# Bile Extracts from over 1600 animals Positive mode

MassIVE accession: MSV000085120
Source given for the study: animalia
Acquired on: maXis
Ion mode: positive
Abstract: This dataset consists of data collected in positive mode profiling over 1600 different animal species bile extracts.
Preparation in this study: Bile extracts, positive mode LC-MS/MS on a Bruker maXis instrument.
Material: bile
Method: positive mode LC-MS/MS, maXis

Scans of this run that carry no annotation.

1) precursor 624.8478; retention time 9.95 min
mz | 134.997 | 158.964 | 216.922 | 218.918 | 226.947 | 228.964 | 263.898 | 283.272 | 352.893 | 362.936 | 393.966 | 415.917 | 415.970 | 475.979 | 477.961 | 539.911 | 539.951 | 540.005 | 558.006 | 621.885 | 622.029 | 623.029
abundance | 63 | 334 | 458 | 258 | 749 | 58 | 53 | 133 | 53 | 58 | 85 | 55 | 83 | 81 | 57 | 87 | 61 | 265 | 96 | 57 | 1000 | 270

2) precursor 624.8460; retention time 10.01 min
mz | 158.963 | 176.065 | 200.939 | 216.921 | 218.913 | 226.951 | 247.934 | 283.270 | 294.942 | 351.002 | 352.894 | 393.973 | 455.988 | 476.000 | 477.995 | 540.013 | 541.011 | 557.980 | 558.015 | 621.920 | 622.029 | 623.029
abundance | 303 | 38 | 65 | 321 | 120 | 429 | 57 | 61 | 48 | 46 | 105 | 42 | 68 | 60 | 44 | 180 | 89 | 42 | 62 | 56 | 1000 | 248

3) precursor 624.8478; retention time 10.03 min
mz | 134.999 | 158.963 | 200.941 | 215.983 | 216.922 | 218.920 | 226.948 | 229.931 | 270.964 | 281.911 | 283.269 | 311.296 | 352.892 | 413.974 | 415.968 | 455.988 | 475.987 | 477.977 | 540.004 | 622.026 | 622.893 | 623.042
abundance | 70 | 367 | 52 | 52 | 467 | 143 | 693 | 56 | 64 | 50 | 62 | 50 | 53 | 67 | 57 | 52 | 118 | 92 | 192 | 1000 | 50 | 202

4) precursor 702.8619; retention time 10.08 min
mz | 135.007 | 158.932 | 158.963 | 162.046 | 176.067 | 183.999 | 184.071 | 185.076 | 218.921 | 226.949 | 227.950 | 243.944 | 270.975 | 294.941 | 362.927
abundance | 26 | 23 | 190 | 49 | 24 | 27 | 1000 | 46 | 34 | 756 | 40 | 20 | 21 | 24 | 37

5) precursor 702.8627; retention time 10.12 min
mz | 125.001 | 135.002 | 148.969 | 158.963 | 162.053 | 176.061 | 184.071 | 200.914 | 200.959 | 206.900 | 216.902 | 218.924 | 226.950 | 294.937 | 312.046 | 362.923 | 430.916
abundance | 28 | 25 | 21 | 206 | 43 | 25 | 1000 | 23 | 23 | 26 | 22 | 28 | 842 | 28 | 20 | 70 | 41

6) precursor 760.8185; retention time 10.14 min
mz | 125.000 | 158.962 | 184.073 | 206.897 | 216.922 | 218.901 | 218.919 | 226.878 | 226.950 | 227.957 | 270.975 | 294.933 | 352.896 | 354.857 | 354.893 | 362.932 | 420.879 | 422.871 | 488.872 | 630.528 | 691.519 | 692.520
abundance | 35 | 167 | 350 | 35 | 558 | 69 | 107 | 37 | 1000 | 40 | 55 | 53 | 94 | 36 | 45 | 48 | 96 | 33 | 34 | 37 | 66 | 39

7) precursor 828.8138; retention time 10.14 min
mz | 135.000 | 158.963 | 184.064 | 200.953 | 216.922 | 218.914 | 226.952 | 270.975 | 286.982 | 294.928 | 294.957 | 301.129 | 352.895 | 354.900 | 362.933 | 420.868 | 420.896 | 422.861 | 422.889 | 430.914 | 488.876 | 492.955
abundance | 58 | 241 | 72 | 139 | 480 | 124 | 1000 | 57 | 42 | 78 | 67 | 74 | 222 | 90 | 112 | 93 | 87 | 62 | 74 | 119 | 66 | 48

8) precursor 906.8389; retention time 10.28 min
mz | 158.962 | 200.954 | 216.921 | 226.893 | 226.952 | 232.141 | 270.977 | 288.945 | 294.936 | 301.133 | 344.796 | 362.923 | 370.885 | 430.783 | 430.871 | 430.914 | 498.859 | 498.914 | 566.897 | 600.899 | 634.867 | 725.533
abundance | 134 | 89 | 91 | 89 | 1000 | 53 | 80 | 71 | 179 | 66 | 54 | 604 | 53 | 73 | 161 | 247 | 61 | 70 | 77 | 53 | 78 | 64

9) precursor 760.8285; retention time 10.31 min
mz | 135.000 | 158.960 | 184.073 | 185.073 | 200.946 | 216.924 | 218.917 | 226.896 | 226.950 | 270.955 | 284.911 | 294.955 | 352.889 | 354.899 | 362.929 | 420.861 | 420.892 | 422.886 | 423.940 | 430.918 | 460.110 | 488.869
abundance | 58 | 208 | 485 | 72 | 58 | 397 | 224 | 53 | 1000 | 45 | 99 | 43 | 220 | 85 | 114 | 42 | 91 | 66 | 58 | 44 | 42 | 39

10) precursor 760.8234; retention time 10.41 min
mz | 125.004 | 135.002 | 158.964 | 176.068 | 184.072 | 216.921 | 218.922 | 226.902 | 226.951 | 227.954 | 228.951 | 239.926 | 244.938 | 270.977 | 283.008 | 294.938 | 352.895 | 354.901 | 362.923 | 395.244 | 420.872 | 430.907
abundance | 75 | 41 | 159 | 58 | 541 | 432 | 98 | 41 | 1000 | 39 | 49 | 56 | 39 | 41 | 46 | 66 | 113 | 82 | 68 | 38 | 98 | 53

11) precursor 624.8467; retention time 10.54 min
mz | 135.004 | 150.936 | 158.960 | 200.962 | 207.977 | 216.921 | 218.920 | 226.950 | 283.258 | 294.940 | 352.893 | 352.941 | 413.970 | 415.962 | 455.987 | 477.991 | 539.907 | 540.008 | 559.009 | 621.414 | 622.029 | 623.026
abundance | 56 | 47 | 295 | 54 | 43 | 430 | 210 | 664 | 47 | 74 | 64 | 62 | 53 | 66 | 51 | 103 | 47 | 219 | 53 | 49 | 1000 | 278

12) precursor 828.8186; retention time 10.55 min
mz | 135.002 | 158.960 | 176.062 | 200.949 | 216.922 | 218.916 | 226.949 | 228.955 | 270.975 | 284.920 | 286.895 | 294.903 | 294.944 | 312.040 | 352.902 | 354.894 | 362.893 | 362.930 | 420.873 | 430.923 | 556.881 | 561.003
abundance | 93 | 100 | 83 | 70 | 280 | 132 | 1000 | 56 | 122 | 83 | 64 | 58 | 60 | 64 | 175 | 143 | 72 | 162 | 70 | 102 | 64 | 53

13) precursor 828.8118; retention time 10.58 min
mz | 158.963 | 176.057 | 200.954 | 216.923 | 218.921 | 226.889 | 226.949 | 243.943 | 270.977 | 284.903 | 286.912 | 294.944 | 352.850 | 352.900 | 362.928 | 420.886 | 422.830 | 422.885 | 429.995 | 430.906 | 488.864 | 826.737
abundance | 199 | 48 | 194 | 451 | 121 | 51 | 1000 | 50 | 118 | 68 | 55 | 170 | 43 | 273 | 80 | 138 | 47 | 64 | 44 | 83 | 77 | 47

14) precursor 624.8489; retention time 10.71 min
mz | 135.001 | 158.962 | 176.058 | 184.990 | 216.881 | 216.923 | 218.914 | 226.910 | 226.951 | 289.941 | 294.938 | 331.953 | 413.960 | 455.997 | 477.993 | 539.962 | 540.005 | 557.996 | 621.873 | 622.025 | 622.966 | 623.032
abundance | 70 | 393 | 49 | 51 | 70 | 393 | 190 | 50 | 537 | 55 | 61 | 61 | 56 | 73 | 105 | 49 | 190 | 88 | 81 | 1000 | 55 | 159

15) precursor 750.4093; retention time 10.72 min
mz | 134.998 | 158.961 | 175.029 | 184.076 | 202.981 | 216.919 | 218.917 | 226.953 | 270.975 | 274.869 | 356.052 | 362.926 | 616.553 | 693.347 | 709.233 | 709.282 | 709.378 | 710.387 | 711.382 | 712.360 | 713.391 | 750.400
abundance | 118 | 103 | 30 | 28 | 35 | 37 | 38 | 223 | 96 | 30 | 29 | 29 | 44 | 50 | 51 | 103 | 1000 | 381 | 416 | 141 | 36 | 58

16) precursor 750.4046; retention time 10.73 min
mz | 134.999 | 158.966 | 176.069 | 200.953 | 216.920 | 218.917 | 226.947 | 270.975 | 352.892 | 616.573 | 686.631 | 693.345 | 709.174 | 709.380 | 710.185 | 710.380 | 711.251 | 711.376 | 712.241 | 712.381 | 713.355 | 750.402
abundance | 108 | 61 | 38 | 66 | 69 | 50 | 192 | 159 | 45 | 39 | 57 | 61 | 42 | 1000 | 39 | 553 | 64 | 570 | 39 | 211 | 36 | 38

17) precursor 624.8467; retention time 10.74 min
mz | 134.997 | 158.964 | 200.946 | 216.924 | 218.922 | 226.904 | 226.949 | 286.028 | 292.929 | 351.965 | 352.893 | 353.953 | 415.975 | 475.959 | 475.983 | 477.986 | 539.949 | 540.011 | 558.011 | 621.878 | 622.026 | 623.012
abundance | 63 | 286 | 74 | 412 | 70 | 56 | 506 | 45 | 50 | 80 | 70 | 58 | 65 | 54 | 58 | 51 | 49 | 175 | 99 | 83 | 1000 | 253

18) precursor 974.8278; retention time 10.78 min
mz | 135.007 | 158.927 | 158.964 | 226.951 | 227.958 | 228.949 | 243.942 | 270.977 | 294.942 | 298.022 | 362.875 | 362.924 | 363.939 | 404.927 | 430.907 | 498.892 | 499.909 | 525.176 | 542.012 | 566.863 | 566.915 | 770.829
abundance | 78 | 65 | 84 | 1000 | 124 | 86 | 56 | 78 | 284 | 57 | 47 | 608 | 63 | 49 | 621 | 118 | 64 | 53 | 62 | 124 | 59 | 61

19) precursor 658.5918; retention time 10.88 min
mz | 134.999 | 158.964 | 218.888 | 226.953 | 273.156 | 314.987 | 630.587 | 658.590
abundance | 38 | 90 | 33 | 197 | 31 | 35 | 32 | 1000

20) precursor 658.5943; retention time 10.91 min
mz | 135.002 | 158.959 | 190.917 | 216.922 | 221.144 | 226.946 | 232.051 | 252.957 | 256.217 | 314.991 | 317.922 | 319.002 | 658.592
abundance | 76 | 49 | 26 | 39 | 21 | 45 | 23 | 19 | 23 | 29 | 22 | 19 | 1000

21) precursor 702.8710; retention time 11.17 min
mz | 158.964 | 162.049 | 184.071 | 226.952 | 227.957 | 228.960 | 270.973 | 294.948 | 362.924
abundance | 232 | 28 | 165 | 1000 | 36 | 27 | 21 | 57 | 57

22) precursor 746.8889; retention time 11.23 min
mz | 134.974 | 134.999 | 158.964 | 176.063 | 184.073 | 200.949 | 202.981 | 225.976 | 226.952 | 227.937 | 266.110 | 270.975 | 271.956 | 271.981 | 289.893 | 336.927 | 338.960 | 362.932 | 407.946 | 680.577 | 681.572 | 743.578
abundance | 68 | 560 | 292 | 74 | 100 | 648 | 59 | 57 | 586 | 56 | 61 | 1000 | 60 | 75 | 55 | 109 | 65 | 56 | 61 | 69 | 58 | 56

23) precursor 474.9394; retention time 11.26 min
mz | 133.970 | 134.015 | 135.003 | 150.118 | 200.952 | 202.037 | 202.992 | 203.067 | 204.989 | 270.977 | 473.333
abundance | 75 | 110 | 1000 | 61 | 141 | 99 | 62 | 85 | 54 | 110 | 145

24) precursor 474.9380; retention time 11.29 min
mz | 134.020 | 135.001 | 136.001 | 200.953 | 204.061 | 270.941
abundance | 82 | 1000 | 79 | 141 | 117 | 45

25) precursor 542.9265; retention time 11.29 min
mz | 134.020 | 135.002 | 136.003 | 146.095 | 158.960 | 162.042 | 200.950 | 202.989 | 204.048 | 256.256 | 269.000 | 269.999 | 270.946 | 270.976
abundance | 53 | 1000 | 101 | 54 | 123 | 66 | 262 | 95 | 53 | 76 | 76 | 62 | 73 | 147

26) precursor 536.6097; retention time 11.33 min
mz | 135.002 | 198.996 | 200.950 | 204.978 | 226.920 | 265.030 | 267.156 | 284.327 | 417.140 | 536.614
abundance | 167 | 45 | 58 | 52 | 60 | 46 | 72 | 64 | 46 | 1000

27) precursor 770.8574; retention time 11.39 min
mz | 134.998 | 158.963 | 226.951 | 227.957 | 294.930 | 362.925 | 430.908 | 498.909
abundance | 31 | 143 | 1000 | 40 | 69 | 139 | 63 | 28

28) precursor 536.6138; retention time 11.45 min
mz | 158.968 | 536.606
abundance | 82 | 1000

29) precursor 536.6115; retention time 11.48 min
mz | 135.000 | 197.030 | 226.943 | 284.347 | 470.932 | 536.609
abundance | 51 | 41 | 73 | 54 | 40 | 1000

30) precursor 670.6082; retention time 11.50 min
mz | 134.984 | 135.002 | 158.963 | 226.956 | 243.906 | 264.987 | 269.963 | 311.288 | 312.294 | 330.085 | 670.607
abundance | 32 | 86 | 128 | 157 | 31 | 45 | 30 | 78 | 110 | 34 | 1000

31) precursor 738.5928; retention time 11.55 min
mz | 134.995 | 158.961 | 162.047 | 175.026 | 187.000 | 200.958 | 226.953 | 243.940 | 243.988 | 270.979 | 299.065 | 313.040 | 362.906 | 363.938 | 396.901 | 670.499 | 670.603 | 671.526 | 671.618 | 672.587 | 672.619
abundance | 90 | 101 | 61 | 49 | 49 | 78 | 272 | 56 | 47 | 103 | 51 | 53 | 51 | 55 | 73 | 155 | 1000 | 83 | 366 | 57 | 61

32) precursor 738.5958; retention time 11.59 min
mz | 134.999 | 158.966 | 226.946 | 228.946 | 247.083 | 260.934 | 269.999 | 270.975 | 299.109 | 301.112 | 356.909 | 362.918 | 398.907 | 400.974 | 559.499 | 670.601 | 671.622 | 672.591
abundance | 96 | 196 | 312 | 58 | 61 | 125 | 89 | 160 | 55 | 83 | 62 | 110 | 54 | 63 | 54 | 1000 | 347 | 98

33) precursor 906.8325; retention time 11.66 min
mz | 158.964 | 159.954 | 218.075 | 226.950 | 227.931 | 227.954 | 228.956 | 270.977 | 294.936 | 298.007 | 362.872 | 362.927 | 422.884 | 430.910 | 431.923 | 432.861 | 498.875 | 566.856 | 566.908 | 567.892 | 702.867 | 837.018
abundance | 105 | 28 | 29 | 1000 | 31 | 115 | 26 | 28 | 110 | 23 | 31 | 344 | 23 | 339 | 47 | 23 | 73 | 36 | 37 | 27 | 36 | 26

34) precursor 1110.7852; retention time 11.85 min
mz | 158.959 | 158.987 | 176.051 | 226.950 | 265.197 | 270.975 | 294.916 | 294.944 | 298.013 | 356.067 | 362.826 | 362.921 | 430.916 | 431.910 | 498.886 | 566.810 | 566.889 | 587.110 | 625.511 | 634.865 | 702.873 | 838.841
abundance | 272 | 73 | 60 | 1000 | 69 | 149 | 85 | 93 | 62 | 60 | 59 | 575 | 984 | 91 | 349 | 68 | 177 | 67 | 59 | 143 | 207 | 60

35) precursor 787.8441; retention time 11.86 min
mz | 135.003 | 146.983 | 158.963 | 160.033 | 176.064 | 184.074 | 200.956 | 216.917 | 226.910 | 226.950 | 243.941 | 244.971 | 244.992 | 270.982 | 311.007 | 311.941 | 312.042 | 312.958 | 314.999 | 380.962 | 383.006 | 448.947
abundance | 200 | 59 | 116 | 42 | 134 | 1000 | 93 | 49 | 70 | 453 | 87 | 49 | 55 | 143 | 64 | 49 | 144 | 49 | 48 | 130 | 54 | 54

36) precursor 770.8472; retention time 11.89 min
mz | 158.962 | 162.043 | 226.948 | 227.955 | 294.936 | 362.916 | 430.906
abundance | 176 | 20 | 1000 | 22 | 85 | 111 | 88

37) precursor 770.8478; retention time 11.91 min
mz | 158.962 | 226.950 | 227.959 | 270.979 | 294.934 | 362.922 | 430.916 | 700.647
abundance | 198 | 1000 | 53 | 21 | 114 | 128 | 37 | 24

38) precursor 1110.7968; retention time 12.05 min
mz | 135.000 | 158.965 | 226.950 | 270.973 | 294.944 | 352.899 | 362.883 | 362.920 | 363.930 | 430.921 | 432.915 | 433.987 | 498.831 | 498.901 | 512.104 | 542.879 | 566.891 | 586.943 | 634.861 | 634.896 | 702.852 | 770.853
abundance | 74 | 303 | 1000 | 59 | 206 | 63 | 121 | 422 | 81 | 715 | 64 | 59 | 93 | 356 | 64 | 84 | 245 | 60 | 165 | 117 | 61 | 96

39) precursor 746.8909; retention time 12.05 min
mz | 135.002 | 158.964 | 184.073 | 200.956 | 202.993 | 204.070 | 204.984 | 226.951 | 269.993 | 270.940 | 270.979 | 271.983 | 272.982 | 336.915 | 339.152 | 362.926 | 404.897 | 406.956 | 474.931 | 514.747 | 515.885 | 744.705
abundance | 527 | 191 | 105 | 542 | 65 | 56 | 64 | 495 | 110 | 168 | 1000 | 98 | 55 | 160 | 93 | 101 | 64 | 148 | 62 | 57 | 62 | 54

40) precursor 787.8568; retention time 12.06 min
mz | 135.003 | 158.962 | 184.011 | 184.073 | 185.069 | 200.945 | 226.953 | 228.947 | 243.941 | 244.981 | 294.923 | 311.896 | 311.920 | 312.013 | 312.050 | 315.005 | 362.914 | 378.960 | 379.909 | 430.905 | 447.908 | 516.999
abundance | 90 | 81 | 30 | 1000 | 51 | 58 | 460 | 29 | 148 | 39 | 33 | 29 | 31 | 50 | 45 | 61 | 51 | 31 | 32 | 40 | 30 | 30

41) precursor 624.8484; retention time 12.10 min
mz | 158.966 | 171.950 | 176.067 | 200.950 | 216.861 | 216.923 | 218.920 | 226.951 | 270.981 | 340.356 | 355.249 | 373.938 | 393.972 | 477.973 | 478.003 | 539.996 | 540.995 | 557.987 | 558.024 | 622.023 | 622.990 | 623.035
abundance | 177 | 46 | 51 | 130 | 59 | 453 | 221 | 521 | 59 | 73 | 57 | 50 | 72 | 99 | 61 | 181 | 50 | 53 | 89 | 1000 | 59 | 146

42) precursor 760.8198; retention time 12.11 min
mz | 135.001 | 158.961 | 162.051 | 175.030 | 184.072 | 185.070 | 190.923 | 200.951 | 216.922 | 217.926 | 218.919 | 226.950 | 227.955 | 243.088 | 270.968 | 284.911 | 352.896 | 354.892 | 362.937 | 420.864 | 488.878 | 557.858
abundance | 58 | 298 | 69 | 53 | 1000 | 121 | 50 | 129 | 389 | 51 | 135 | 996 | 77 | 50 | 65 | 89 | 130 | 72 | 110 | 89 | 65 | 64

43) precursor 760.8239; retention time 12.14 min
mz | 134.997 | 135.117 | 158.964 | 184.072 | 185.068 | 194.967 | 200.949 | 216.924 | 218.916 | 226.950 | 227.954 | 294.906 | 294.937 | 352.897 | 362.937 | 430.925
abundance | 33 | 20 | 79 | 1000 | 34 | 21 | 68 | 135 | 96 | 419 | 38 | 28 | 34 | 32 | 47 | 33

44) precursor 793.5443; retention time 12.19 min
mz | 146.980 | 158.956 | 184.068 | 200.954 | 216.922 | 226.948 | 317.901 | 526.254 | 527.269 | 542.487 | 543.497 | 544.500 | 666.483 | 667.488 | 668.401 | 668.489 | 725.554 | 726.463 | 726.558 | 727.484 | 727.545 | 790.534
abundance | 195 | 57 | 69 | 68 | 43 | 182 | 114 | 47 | 38 | 1000 | 297 | 71 | 947 | 467 | 40 | 85 | 759 | 58 | 299 | 41 | 58 | 39

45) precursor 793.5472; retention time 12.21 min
mz | 146.981 | 158.964 | 184.074 | 200.951 | 226.907 | 226.952 | 280.270 | 317.908 | 336.928 | 362.915 | 472.902 | 520.501 | 542.491 | 543.401 | 543.494 | 544.484 | 666.484 | 667.487 | 668.489 | 725.556 | 726.563 | 727.564
abundance | 255 | 164 | 123 | 167 | 60 | 392 | 43 | 151 | 133 | 78 | 48 | 43 | 1000 | 57 | 313 | 94 | 977 | 374 | 115 | 640 | 353 | 102

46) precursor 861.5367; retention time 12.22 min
mz | 146.981 | 158.964 | 200.949 | 207.999 | 226.951 | 294.931 | 317.902 | 336.934 | 362.922 | 404.909 | 430.917 | 472.907 | 542.492 | 543.489 | 544.495 | 666.406 | 666.484 | 667.488 | 725.552 | 726.559 | 727.533 | 727.576
abundance | 171 | 247 | 257 | 134 | 1000 | 122 | 130 | 146 | 210 | 197 | 232 | 140 | 959 | 247 | 70 | 195 | 987 | 431 | 764 | 403 | 79 | 93

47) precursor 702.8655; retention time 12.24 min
mz | 158.963 | 184.072 | 185.077 | 226.951 | 227.955 | 294.940 | 362.925 | 430.911 | 498.900
abundance | 118 | 1000 | 54 | 983 | 43 | 93 | 232 | 125 | 28

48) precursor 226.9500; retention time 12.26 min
mz | 132.958 | 162.992 | 163.998 | 164.992 | 172.984 | 210.086
abundance | 65 | 1000 | 154 | 278 | 58 | 64

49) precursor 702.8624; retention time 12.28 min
mz | 124.998 | 158.963 | 184.071 | 185.071 | 226.950 | 227.956 | 294.932 | 362.924 | 430.909
abundance | 23 | 219 | 1000 | 53 | 884 | 34 | 24 | 71 | 51

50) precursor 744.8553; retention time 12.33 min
mz | 158.963 | 184.071 | 200.952 | 226.949 | 278.894 | 280.898 | 306.896 | 336.884 | 336.922 | 337.932 | 402.869 | 430.921 | 519.210 | 650.775 | 666.497 | 683.519 | 742.203
abundance | 232 | 248 | 1000 | 380 | 111 | 53 | 78 | 63 | 310 | 59 | 58 | 75 | 51 | 50 | 61 | 73 | 53

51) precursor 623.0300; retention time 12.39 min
mz | 269.937 | 289.941 | 291.937 | 311.955 | 331.943 | 333.951 | 351.950 | 352.941 | 393.974 | 395.968 | 413.975 | 415.973 | 455.993 | 457.978 | 476.004 | 477.991 | 478.978 | 540.007 | 541.005 | 557.938 | 558.012 | 623.031
abundance | 64 | 65 | 56 | 57 | 94 | 75 | 94 | 57 | 221 | 62 | 135 | 121 | 203 | 67 | 194 | 497 | 76 | 915 | 166 | 78 | 235 | 1000

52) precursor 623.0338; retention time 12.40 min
mz | 248.979 | 269.940 | 287.941 | 289.945 | 290.935 | 291.939 | 331.937 | 351.962 | 393.965 | 395.964 | 413.975 | 415.963 | 455.985 | 457.990 | 475.992 | 477.989 | 478.986 | 540.005 | 541.008 | 558.012 | 559.018 | 623.034
abundance | 50 | 58 | 62 | 62 | 62 | 47 | 85 | 77 | 152 | 48 | 150 | 92 | 255 | 59 | 168 | 373 | 51 | 1000 | 93 | 192 | 48 | 761

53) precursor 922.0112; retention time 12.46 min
mz | 158.946 | 226.938 | 226.959 | 241.065 | 253.128 | 301.136 | 478.876 | 554.787 | 725.565 | 770.186 | 828.411 | 922.017
abundance | 56 | 87 | 79 | 53 | 53 | 160 | 64 | 77 | 70 | 56 | 53 | 1000

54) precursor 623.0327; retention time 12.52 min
mz | 204.973 | 289.941 | 290.923 | 291.936 | 309.950 | 331.953 | 351.961 | 353.955 | 393.969 | 395.970 | 413.974 | 415.971 | 455.984 | 457.984 | 475.994 | 477.989 | 478.989 | 540.005 | 541.012 | 558.018 | 559.017 | 623.031
abundance | 46 | 105 | 52 | 47 | 51 | 97 | 156 | 56 | 239 | 51 | 152 | 176 | 159 | 59 | 240 | 404 | 78 | 956 | 89 | 388 | 56 | 1000

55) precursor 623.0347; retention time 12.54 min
mz | 125.989 | 204.976 | 245.938 | 287.953 | 289.942 | 290.930 | 291.935 | 331.952 | 351.961 | 353.957 | 393.971 | 413.974 | 415.973 | 455.984 | 457.984 | 475.996 | 477.986 | 540.008 | 541.008 | 558.019 | 559.023 | 623.034
abundance | 39 | 46 | 40 | 63 | 51 | 44 | 46 | 126 | 99 | 68 | 237 | 164 | 125 | 148 | 41 | 272 | 395 | 897 | 115 | 374 | 42 | 1000

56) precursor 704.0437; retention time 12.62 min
mz | 168.941 | 184.070 | 185.079 | 296.904 | 335.173 | 622.046 | 632.447 | 644.019 | 644.972 | 645.029
abundance | 42 | 1000 | 137 | 41 | 45 | 54 | 38 | 705 | 42 | 128

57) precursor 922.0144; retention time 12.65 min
mz | 178.984 | 251.078 | 264.916 | 288.888 | 301.142 | 579.773 | 622.023 | 663.000 | 699.696 | 789.990 | 922.009
abundance | 34 | 27 | 35 | 28 | 213 | 30 | 53 | 31 | 26 | 60 | 1000

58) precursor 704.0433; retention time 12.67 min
mz | 168.948 | 184.072 | 351.107 | 499.763 | 622.014 | 623.981 | 643.808 | 643.908 | 644.013 | 644.922 | 645.017 | 646.001 | 693.932
abundance | 64 | 522 | 44 | 44 | 62 | 42 | 40 | 90 | 1000 | 44 | 125 | 45 | 66

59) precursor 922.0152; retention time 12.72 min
mz | 158.963 | 301.063 | 301.095 | 301.134 | 302.143 | 540.011 | 565.974 | 622.039 | 622.528 | 643.922 | 677.971 | 789.986 | 922.012
abundance | 37 | 28 | 24 | 105 | 43 | 24 | 22 | 42 | 24 | 23 | 32 | 31 | 1000

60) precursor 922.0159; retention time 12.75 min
mz | 120.080 | 301.144 | 639.199 | 774.164 | 789.991 | 922.017
abundance | 26 | 126 | 20 | 20 | 63 | 1000

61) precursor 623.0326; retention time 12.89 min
mz | 269.934 | 287.945 | 289.940 | 291.939 | 329.960 | 331.953 | 333.948 | 351.963 | 353.956 | 393.969 | 395.972 | 413.978 | 415.974 | 455.989 | 457.986 | 475.994 | 477.989 | 540.003 | 541.008 | 558.017 | 559.020 | 623.031
abundance | 43 | 48 | 81 | 42 | 50 | 135 | 43 | 113 | 55 | 274 | 44 | 153 | 166 | 219 | 69 | 213 | 391 | 1000 | 115 | 335 | 49 | 889

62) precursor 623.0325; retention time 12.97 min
mz | 269.936 | 289.940 | 291.938 | 331.953 | 333.948 | 351.957 | 353.955 | 373.963 | 393.968 | 395.970 | 413.976 | 415.971 | 455.988 | 457.985 | 475.992 | 477.987 | 478.989 | 540.004 | 541.005 | 558.017 | 559.021 | 623.032
abundance | 66 | 80 | 59 | 147 | 46 | 84 | 69 | 54 | 245 | 59 | 165 | 155 | 209 | 56 | 261 | 445 | 55 | 983 | 110 | 363 | 56 | 1000

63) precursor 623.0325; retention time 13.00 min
mz | 125.989 | 287.945 | 289.942 | 290.929 | 291.938 | 331.952 | 333.950 | 351.958 | 352.946 | 373.967 | 393.969 | 413.977 | 415.972 | 455.987 | 457.984 | 475.996 | 477.990 | 478.991 | 540.006 | 541.004 | 558.017 | 623.032
abundance | 43 | 53 | 98 | 46 | 47 | 125 | 50 | 83 | 45 | 45 | 273 | 143 | 123 | 225 | 83 | 271 | 387 | 50 | 1000 | 121 | 338 | 889

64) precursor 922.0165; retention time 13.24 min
mz | 301.159 | 363.039 | 505.957 | 586.847 | 622.039 | 677.977 | 681.662 | 683.790 | 789.962 | 790.001 | 790.986 | 922.012
abundance | 22 | 13 | 15 | 13 | 13 | 24 | 13 | 13 | 25 | 48 | 13 | 1000

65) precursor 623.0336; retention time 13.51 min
mz | 125.990 | 269.938 | 287.945 | 289.946 | 290.926 | 329.963 | 331.954 | 351.957 | 353.957 | 373.963 | 393.971 | 413.976 | 415.970 | 455.989 | 457.982 | 475.995 | 477.990 | 478.979 | 540.006 | 541.007 | 558.018 | 623.031
abundance | 55 | 62 | 59 | 85 | 60 | 51 | 126 | 81 | 61 | 54 | 235 | 162 | 151 | 240 | 81 | 264 | 428 | 48 | 1000 | 138 | 375 | 930

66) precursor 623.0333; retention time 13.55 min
mz | 269.937 | 289.939 | 290.928 | 291.939 | 329.961 | 331.955 | 351.960 | 353.954 | 393.971 | 395.963 | 413.977 | 415.972 | 416.962 | 455.987 | 457.982 | 475.995 | 477.990 | 478.986 | 540.007 | 541.011 | 558.018 | 623.032
abundance | 38 | 75 | 41 | 36 | 38 | 61 | 70 | 50 | 197 | 38 | 133 | 138 | 36 | 171 | 56 | 208 | 382 | 38 | 914 | 114 | 327 | 1000
